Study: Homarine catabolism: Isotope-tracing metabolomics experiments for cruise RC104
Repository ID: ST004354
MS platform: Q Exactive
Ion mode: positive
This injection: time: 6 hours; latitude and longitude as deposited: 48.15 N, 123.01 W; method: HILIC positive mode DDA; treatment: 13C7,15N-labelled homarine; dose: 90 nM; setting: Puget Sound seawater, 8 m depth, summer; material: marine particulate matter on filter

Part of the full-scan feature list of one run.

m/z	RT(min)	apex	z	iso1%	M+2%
179.0635	14.46	6.2e3	-	-	-
270.1479	14.48	3.5e4	-	-	-
396.9134	14.48	3.4e4	-	-	-
257.1526	14.48	3.4e4	-	-	-
520.3545	14.48	2.5e4	-	-	-
166.0144	14.48	2.4e4	-	-	-
420.9008	14.48	2.2e4	-	-	-
338.9238	14.48	2.2e4	-	-	-
297.8971	14.48	1.9e4	-	-	-
75.0941	14.48	7.9e3	-	-	-
189.0902	14.50	4.3e4	-	-	-
700.8689	14.50	1.4e4	-	-	-
601.8515	14.50	7.5e3	-	-	-
229.1989	14.50	7.3e3	-	-	-
207.0726	14.52	1.3e4	-	-	-
106.0526	14.52	1.0e4	-	-	-
95.0495	14.55	5.0e4	-	-	-
204.9947	14.55	4.2e4	-	-	-
163.0752	14.55	8.7e3	-	-	-
165.1466	14.55	6.6e3	-	-	-
117.0660	14.57	6.7e3	-	-	-
343.2950	14.60	1.6e4	-	-	-
234.1850	14.60	1.0e4	-	-	-
198.1276	14.60	8.3e3	-	-	-
187.1262	14.60	8.0e3	-	-	-
215.0891	14.62	3.3e4	-	-	-
293.9450	14.62	8.7e3	-	-	-
244.1905	14.62	8.3e3	-	-	-
881.4856	14.64	3.4e4	-	-	-
204.0004	14.64	1.9e4	-	-	-
236.0737	14.64	1.8e4	-	-	-
164.1280	14.64	1.4e4	-	-	-
133.4253	14.64	1.2e4	-	-	-
220.0234	14.64	1.0e4	-	-	-
336.3256	14.64	8.6e3	-	-	-
101.0349	14.64	7.4e3	-	-	-
367.9705	14.66	5.7e4	-	-	-
345.9883	14.66	4.4e4	-	-	-
249.0181	14.66	4.0e4	-	-	-
650.4996	14.66	3.5e4	1	59	-
